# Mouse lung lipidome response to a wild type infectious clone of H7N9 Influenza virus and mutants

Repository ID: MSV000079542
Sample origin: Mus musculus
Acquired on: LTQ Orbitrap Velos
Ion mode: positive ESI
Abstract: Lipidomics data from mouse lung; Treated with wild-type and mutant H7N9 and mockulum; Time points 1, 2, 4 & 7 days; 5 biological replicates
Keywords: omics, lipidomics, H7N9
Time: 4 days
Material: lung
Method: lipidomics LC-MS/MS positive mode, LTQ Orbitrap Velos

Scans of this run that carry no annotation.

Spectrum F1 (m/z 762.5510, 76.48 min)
745.8004,"4"
744.7246,"7"
743.8528,"3"
664.5222,"2"
663.4757,"100"
607.4444,"7"
577.6252,"3"
183.9842,"24"

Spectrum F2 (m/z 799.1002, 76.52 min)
782.7209,"13"
781.7505,"100"
780.7981,"46"
771.7528,"6"
763.6600,"20"
756.7256,"5"
755.7637,"9"
753.8807,"5"
743.9075,"6"
742.9552,"6"
741.6508,"11"
740.7395,"35"
739.5861,"71"
738.0952,"4"
727.5320,"5"
725.6541,"7"
724.7241,"4"
668.9014,"6"
658.7888,"5"
657.6624,"10"
656.7013,"5"
653.7803,"5"
645.7236,"5"
628.5331,"4"
605.2131,"7"
547.4705,"12"
538.7098,"7"
525.5162,"10"
517.7789,"4"
511.4501,"4"
501.2610,"5"
496.7730,"5"
475.4347,"4"
429.1457,"5"
294.9568,"6"
183.9841,"30"

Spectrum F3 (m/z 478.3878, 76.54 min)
478.3909,"12"
461.3245,"8"
460.3506,"18"
443.3006,"3"
433.3129,"100"
431.9629,"3"
420.3133,"2"
418.3652,"4"
379.3374,"2"

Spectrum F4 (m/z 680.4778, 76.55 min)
662.4396,"30"
606.3750,"100"
599.4467,"5"
552.3190,"8"
550.3132,"89"
549.3104,"20"
543.9031,"5"
526.1171,"6"
512.2633,"17"
496.2664,"13"
494.2488,"17"
493.2406,"7"
408.8662,"5"
380.6873,"5"
344.7034,"6"
258.7460,"6"
250.2009,"7"
187.7903,"5"
171.1982,"5"
136.1363,"6"
100.1116,"95"
90.9698,"6"

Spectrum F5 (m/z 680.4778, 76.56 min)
663.6600,"24"
662.5439,"100"
661.8683,"5"
645.7233,"6"
644.7581,"2"
635.6184,"5"
634.7166,"3"
632.5861,"3"
627.1812,"3"
624.5066,"28"
623.4965,"3"
622.6287,"3"
621.3025,"3"
620.3781,"6"
618.5709,"2"
617.5834,"3"
608.5342,"3"
606.3538,"6"
589.6237,"2"
581.5184,"3"
577.3833,"2"
568.3181,"2"
565.4145,"3"
563.5742,"3"
550.2368,"2"
533.5723,"2"
506.4485,"2"
481.5453,"3"
463.5081,"2"

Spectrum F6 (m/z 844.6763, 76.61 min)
827.7369,"6"
826.7554,"35"
809.7880,"4"
808.7845,"3"
798.7816,"4"
786.9092,"3"
785.9641,"4"
784.6693,"5"
782.8571,"2"
781.8342,"2"
682.5345,"2"
659.8718,"4"
573.5391,"5"
547.5692,"3"
184.9934,"5"
183.9879,"100"

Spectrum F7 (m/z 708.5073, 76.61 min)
663.4483,"9"
607.3877,"49"
551.3255,"100"
495.2634,"75"
439.1992,"4"
277.2136,"3"
185.0763,"4"
184.0723,"13"
133.0854,"2"
100.1116,"7"

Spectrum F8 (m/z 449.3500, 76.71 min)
433.1374,"5"
432.2838,"8"
431.3039,"60"
414.3093,"4"
413.4371,"8"
405.4203,"2"
404.2786,"3"
403.4036,"4"
393.4632,"2"
392.4357,"2"
391.2944,"6"
389.2574,"11"
377.2975,"3"
373.3468,"2"
361.3314,"3"
349.2597,"2"
319.2937,"3"
309.1666,"34"
308.1636,"29"
307.1941,"8"
291.0890,"100"
290.1334,"99"
289.1659,"32"
279.3152,"2"
151.0635,"3"
150.0277,"5"
149.0099,"5"
143.1722,"13"
142.0638,"62"
141.0326,"71"
99.1301,"18"
86.0864,"7"
85.0921,"26"
83.1168,"3"

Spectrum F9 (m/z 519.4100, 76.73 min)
503.2812,"7"
502.4728,"18"
501.4626,"100"
500.7915,"17"
485.4210,"4"
484.4074,"5"
483.4882,"10"
477.4695,"4"
475.4561,"3"
474.3919,"11"
462.2549,"6"
461.3416,"20"
460.2652,"4"
459.3812,"16"
457.4696,"6"
447.5317,"4"
445.2772,"9"
443.3909,"6"
431.3872,"4"
425.2772,"5"
420.3180,"10"
419.3549,"5"
407.3219,"5"
389.3642,"6"
387.2104,"3"
333.3835,"3"
329.1777,"3"
313.1994,"4"
281.1304,"6"
275.2297,"3"
267.2473,"4"
255.1623,"6"
253.1839,"3"
195.0463,"5"
181.0897,"3"
123.1079,"5"

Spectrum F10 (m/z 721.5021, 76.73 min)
672.5938,"3"
667.2799,"3"
511.7310,"2"
480.8453,"2"
433.2706,"3"
372.4084,"2"
315.7018,"2"
261.2747,"2"
234.1799,"2"
185.0759,"13"
184.0723,"100"
166.8300,"2"
133.1328,"2"
124.9984,"2"
123.1169,"3"
115.1338,"2"
100.1117,"10"
93.0383,"3"

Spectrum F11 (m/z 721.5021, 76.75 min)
704.7131,"16"
703.6725,"100"
702.9501,"49"
686.6263,"24"
685.6396,"15"
679.6614,"6"
675.5966,"8"
665.5046,"12"
663.5331,"41"
661.5474,"53"
660.3335,"7"
647.6761,"10"
645.6387,"11"
633.6716,"19"
623.7127,"12"
609.4337,"8"
605.4702,"6"
604.6837,"8"
603.3405,"8"
595.5109,"14"
591.5011,"12"
578.6417,"13"
575.6260,"9"
533.8298,"9"
531.3781,"8"
477.3553,"7"
443.2751,"8"
433.4130,"8"
425.2647,"9"
419.3769,"7"
403.2093,"8"
317.1880,"8"
313.1893,"8"
307.2025,"6"
185.0612,"7"
183.9610,"50"

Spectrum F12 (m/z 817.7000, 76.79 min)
801.5608,"2"
800.7776,"7"
799.8341,"40"
799.1251,"13"
781.9188,"3"
759.6525,"3"
758.6851,"3"
757.6869,"8"
676.7502,"3"
632.7374,"3"
186.0351,"6"
185.0245,"18"
184.0142,"100"

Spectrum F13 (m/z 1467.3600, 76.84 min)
1464.5424,"54"
1451.2357,"68"
1449.9612,"60"
1449.2980,"86"
1433.2980,"24"
1429.4647,"31"
1426.9749,"49"
1425.8973,"54"
1410.3962,"41"
1407.7178,"66"
1404.3815,"62"
1394.4385,"61"
1331.4357,"51"
1250.0498,"84"
1228.3086,"61"
1175.2324,"84"
1093.7860,"100"
1090.2776,"38"
1047.2515,"86"
872.4741,"90"
798.2104,"46"
734.5470,"52"
733.4930,"55"
687.6771,"49"
630.6903,"72"
472.4348,"75"
463.4201,"49"

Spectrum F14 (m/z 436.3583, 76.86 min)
419.2651,"7"
418.3620,"17"
401.2610,"3"
400.3675,"2"
391.2767,"100"
390.1569,"4"
379.2965,"2"
378.3483,"2"
337.2508,"3"
324.9388,"5"
323.9969,"3"
322.9421,"4"
100.0875,"57"

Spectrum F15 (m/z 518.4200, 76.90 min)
502.2044,"9"
501.4022,"75"
500.4738,"100"
499.6094,"30"
486.2325,"5"
484.3635,"6"
483.4600,"20"
482.8281,"16"
476.4400,"12"
473.4449,"41"
461.4900,"9"
460.4060,"18"
459.4189,"12"
458.3613,"19"
455.3679,"10"
443.7599,"5"
440.3398,"4"
437.3392,"9"
425.2007,"5"
419.3792,"74"
418.3838,"8"
406.2669,"5"
402.4032,"6"
388.3293,"9"
385.3083,"5"
327.3032,"6"
285.1843,"6"
271.2216,"5"
255.1358,"6"
233.2119,"5"
177.1837,"5"
174.1356,"5"
169.1369,"7"
157.0518,"5"
137.1278,"4"
123.0974,"6"

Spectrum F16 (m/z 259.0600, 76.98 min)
242.1869,"55"
241.1230,"100"
231.1810,"16"
227.2314,"32"
224.1812,"8"
217.1469,"33"
215.1693,"7"
214.1390,"5"
213.0593,"23"
211.1663,"5"
204.0230,"2"
203.2411,"21"
202.1032,"3"
201.1175,"16"
199.1777,"27"
198.2196,"13"
197.2065,"9"
195.0849,"2"
191.1939,"6"
189.1862,"6"
185.0071,"12"
181.2111,"4"
177.0998,"8"
175.0950,"15"
173.1210,"7"
161.0916,"4"
156.9487,"9"
145.0558,"3"
143.1825,"3"
141.0970,"8"
129.1046,"5"
123.1039,"13"
119.1592,"5"
61.0076,"3"

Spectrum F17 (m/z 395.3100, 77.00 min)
378.2490,"17"
377.2973,"100"
376.3880,"5"
359.3349,"14"
353.3293,"4"
351.3167,"4"
349.3949,"7"
337.2218,"7"
335.3152,"14"
333.3140,"5"
321.1227,"4"
317.2655,"3"
307.1606,"5"
296.1709,"4"
295.1530,"3"
293.1872,"4"
291.2053,"3"
279.1798,"3"
275.3385,"3"
269.2264,"4"
267.2043,"4"
235.1916,"4"
233.1860,"4"
207.1594,"4"
193.1841,"8"
191.1947,"4"
179.1448,"4"
165.1208,"11"
163.0786,"3"
151.1443,"8"
139.0521,"6"
137.0832,"4"
125.1466,"4"
123.0575,"11"
111.1436,"5"
109.0785,"8"

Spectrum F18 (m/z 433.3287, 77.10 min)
416.3214,"9"
415.3745,"24"
397.4645,"2"
375.1796,"5"
373.3015,"3"
345.2150,"2"
322.9355,"29"
322.0467,"2"
320.9462,"39"
318.9285,"3"
307.1890,"26"
293.1722,"32"
289.1380,"97"
287.8087,"3"
275.0841,"100"
261.1832,"2"
210.9198,"5"
209.0443,"4"
167.1478,"3"
149.0227,"20"
141.0758,"71"
127.0912,"59"
99.0859,"16"

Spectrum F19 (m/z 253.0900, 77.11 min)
235.1655,"4"
217.1571,"2"
211.1528,"2"
211.0297,"22"
195.1009,"2"
195.0353,"7"
168.9831,"100"
150.9728,"4"
132.9623,"14"
126.9365,"12"
123.1165,"2"
123.0799,"2"
116.9675,"6"
109.1006,"2"
108.9261,"43"
100.1117,"5"
95.0852,"2"

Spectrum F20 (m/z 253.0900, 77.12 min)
236.0941,"4"
235.1062,"52"
217.2006,"14"
210.9967,"100"
210.2069,"3"
207.1191,"7"
197.1855,"2"
194.9946,"22"
193.0678,"17"
189.1133,"3"
178.9981,"3"
177.1066,"3"
168.9542,"9"
151.1294,"3"
139.1854,"2"
123.1035,"3"

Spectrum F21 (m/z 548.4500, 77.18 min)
540.3143,"3"
532.5127,"4"
531.3797,"38"
530.4999,"100"
529.4946,"11"
513.4008,"6"
512.3357,"13"
503.4113,"9"
493.3578,"4"
490.4454,"19"
489.4591,"11"
488.5295,"15"
487.8266,"4"
485.3965,"4"
475.4837,"12"
474.3420,"7"
473.5013,"4"
461.4717,"3"
460.4222,"5"
449.3477,"37"
448.3463,"18"
434.4877,"5"
431.2341,"4"
418.3048,"11"
417.3376,"4"
363.1842,"3"
341.3003,"7"
306.1422,"8"
305.1968,"10"
270.1951,"4"
262.2917,"4"
250.1501,"4"
169.1275,"3"
151.0813,"4"
141.1020,"4"
123.1090,"5"

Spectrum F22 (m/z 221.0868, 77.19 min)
221.0868,"100"
179.0404,"18"
161.0299,"54"
136.9938,"2"
132.9987,"6"
118.9833,"84"
116.9676,"7"
104.9677,"10"
102.9520,"4"
90.9520,"2"

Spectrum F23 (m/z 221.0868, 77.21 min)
204.1187,"5"
203.1417,"100"
193.1641,"29"
179.0494,"15"
178.1640,"3"
177.2199,"8"
175.1442,"11"
165.0730,"15"
164.1056,"6"
163.1496,"19"
162.0146,"6"
161.0724,"58"
160.0442,"4"
159.0559,"2"
149.0851,"16"
147.1849,"5"
139.1160,"3"
137.0727,"6"
135.1255,"2"
133.0929,"6"
123.1480,"12"
122.1031,"3"
119.1103,"7"
113.0767,"7"
111.0656,"3"
109.1431,"6"

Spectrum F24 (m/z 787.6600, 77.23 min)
770.7155,"8"
769.6162,"64"
757.4600,"2"
751.8456,"5"
741.7235,"4"
729.7380,"4"
728.7604,"3"
727.7191,"11"
713.3228,"3"
657.4692,"2"
633.7197,"2"
615.3989,"3"
599.3754,"2"
184.8072,"5"
183.9561,"100"

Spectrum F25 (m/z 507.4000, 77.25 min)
490.3903,"8"
489.4907,"67"
488.5145,"5"
472.7550,"2"
471.4547,"8"
464.9020,"2"
462.4194,"100"
461.4723,"16"
451.0953,"2"
450.0641,"5"
449.3004,"10"
448.2983,"7"
447.3403,"10"
433.3818,"2"
431.3790,"2"
419.4420,"4"
365.4207,"2"
335.2377,"2"
307.2087,"2"
109.0676,"2"

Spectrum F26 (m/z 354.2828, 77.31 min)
337.2384,"31"
336.3823,"8"
175.0452,"69"
103.0663,"100"

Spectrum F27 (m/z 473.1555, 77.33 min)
426.5034,"2"
417.2166,"17"
361.1546,"8"
255.1179,"2"
237.0816,"40"
195.0349,"100"
167.1548,"2"
134.9782,"2"
123.1156,"2"
116.9675,"18"
104.0782,"2"
103.0750,"12"
100.1115,"5"

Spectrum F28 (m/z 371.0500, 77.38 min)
355.1230,"48"
354.1606,"5"
353.1337,"40"
352.2979,"11"
335.2850,"3"
328.9631,"100"
325.2046,"6"
313.1313,"4"
311.0399,"11"
310.1770,"4"
309.3057,"2"
296.9854,"4"
295.0419,"12"
271.2265,"2"
269.1447,"7"
268.3339,"3"
259.1176,"61"
241.1594,"19"
240.2819,"2"
239.1561,"2"
237.2191,"3"
203.2355,"3"
194.9635,"23"
161.0232,"3"
146.9646,"16"
129.0589,"17"
111.1120,"5"
106.1010,"3"

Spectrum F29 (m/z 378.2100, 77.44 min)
362.0862,"4"
361.1969,"59"
360.2869,"100"
343.2718,"23"
342.2509,"11"
336.1651,"10"
335.2954,"6"
334.0727,"5"
333.3001,"20"
332.2833,"5"
327.3560,"5"
321.2896,"6"
320.2019,"9"
319.2632,"12"
318.2900,"25"
315.3170,"6"
302.2212,"4"
301.3717,"4"
290.2126,"6"
279.2071,"9"
277.2313,"5"
275.2001,"4"
194.9844,"7"
183.1276,"4"
181.0561,"4"
151.1359,"4"
141.0143,"7"
137.1624,"9"
125.0343,"6"
124.0912,"4"
115.0217,"11"
113.1370,"7"
111.1242,"8"
109.1120,"4"
99.0590,"15"
97.1046,"9"

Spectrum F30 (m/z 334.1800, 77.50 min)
317.1368,"100"
316.2108,"94"
299.2435,"9"
292.2081,"13"
289.1940,"25"
288.1886,"7"
276.2736,"12"
274.1390,"22"
271.1639,"14"
267.0647,"10"
257.1026,"16"
222.1897,"7"
217.2163,"7"
204.1385,"8"
193.1078,"10"
179.1688,"7"
171.0344,"39"
168.9516,"20"
167.0803,"16"
165.0888,"8"
157.1065,"7"
155.1411,"16"
149.0369,"26"
141.1312,"18"
139.0887,"7"
130.9933,"13"
125.0608,"13"
123.0893,"25"
115.1028,"26"
113.0887,"27"
111.0878,"16"
109.0795,"21"
101.0759,"60"
100.1335,"7"
99.0208,"18"
97.0112,"38"

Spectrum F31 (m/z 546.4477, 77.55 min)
529.3567,"15"
528.6064,"10"
511.4773,"2"
447.2970,"100"

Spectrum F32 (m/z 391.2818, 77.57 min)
374.2515,"2"
373.2606,"12"
279.8993,"2"
279.1072,"100"
261.0456,"23"
233.0554,"3"
166.9992,"19"
148.9440,"93"
113.0843,"35"

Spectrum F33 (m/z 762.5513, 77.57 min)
663.4499,"3"
607.3879,"9"
551.3253,"13"
495.2628,"7"
185.0759,"3"
184.0722,"100"
124.9991,"2"
100.1117,"81"

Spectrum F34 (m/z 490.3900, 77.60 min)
473.4127,"60"
472.3776,"99"
471.4902,"16"
456.2727,"6"
455.3445,"15"
454.6573,"8"
450.0969,"4"
449.1993,"5"
448.3433,"8"
445.3910,"48"
444.5291,"10"
439.2569,"6"
434.2910,"9"
433.2816,"10"
432.2443,"14"
431.2455,"5"
430.3058,"14"
427.3528,"17"
416.2743,"8"
413.8947,"4"
411.3546,"5"
401.8623,"8"
391.2642,"100"
390.2585,"7"
373.2621,"7"
372.3064,"7"
360.4280,"5"
359.7855,"5"
307.1820,"8"
304.2792,"5"
301.1389,"5"
224.8133,"4"
206.9993,"5"
137.1146,"5"
123.0979,"5"
100.1104,"7"

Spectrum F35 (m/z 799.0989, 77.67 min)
782.7596,"8"
781.7996,"96"
780.7622,"83"
771.5358,"8"
763.7246,"20"
756.7120,"10"
755.7744,"13"
754.8441,"9"
753.3553,"15"
743.5894,"9"
742.8043,"9"
741.8225,"10"
740.7778,"58"
739.7825,"100"
739.1571,"24"
725.6787,"8"
724.6356,"11"
723.7072,"12"
722.7820,"10"
711.7460,"14"
710.9459,"13"
699.6953,"7"
658.7446,"12"
657.6285,"14"
656.8497,"9"
655.5125,"15"
627.4135,"6"
602.8342,"7"
593.4612,"8"
585.7610,"10"
581.4572,"7"
547.4188,"16"
525.6299,"17"
429.0359,"12"
411.1705,"12"
184.0363,"49"

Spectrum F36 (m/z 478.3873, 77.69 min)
461.2785,"8"
460.4029,"19"
442.4878,"3"
433.9856,"6"
433.3293,"100"
420.3274,"3"
418.3083,"3"
379.3771,"3"

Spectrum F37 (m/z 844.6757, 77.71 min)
827.6732,"5"
826.7319,"29"
808.8485,"4"
759.7272,"2"
746.9442,"2"
659.7123,"7"
573.6547,"3"
562.8459,"2"
547.5829,"2"
184.9049,"8"
184.0260,"100"

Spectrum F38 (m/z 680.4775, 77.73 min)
664.4669,"3"
663.5383,"26"
662.5231,"100"
645.6034,"7"
644.5750,"5"
635.5443,"4"
626.9573,"4"
625.3719,"3"
624.4476,"36"
623.4770,"8"
622.5840,"10"
621.4614,"4"
620.5247,"4"
617.5038,"6"
608.5641,"7"
606.5668,"5"
595.4639,"3"
581.6227,"2"
568.4897,"6"
551.4048,"4"
537.4369,"2"
487.1433,"4"
476.3234,"2"
365.3954,"3"
311.3474,"5"

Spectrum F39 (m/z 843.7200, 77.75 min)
826.8859,"5"
825.7795,"76"
808.8353,"2"
807.8530,"6"
800.6875,"3"
785.5994,"5"
784.5756,"3"
783.7574,"8"
781.8254,"2"
769.6046,"4"
757.6766,"3"
687.5940,"2"
669.5709,"2"
658.7334,"2"
583.7283,"2"
539.3942,"2"
523.5306,"2"
361.3979,"2"
185.0198,"2"
184.0020,"100"

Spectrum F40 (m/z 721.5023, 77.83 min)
675.5458,"3"
661.4503,"3"
651.4780,"2"
651.3655,"3"
626.2378,"2"
549.3153,"3"
414.7025,"2"
369.1633,"2"
231.2548,"2"
185.0762,"14"
184.0722,"100"
100.1117,"6"
91.1008,"2"
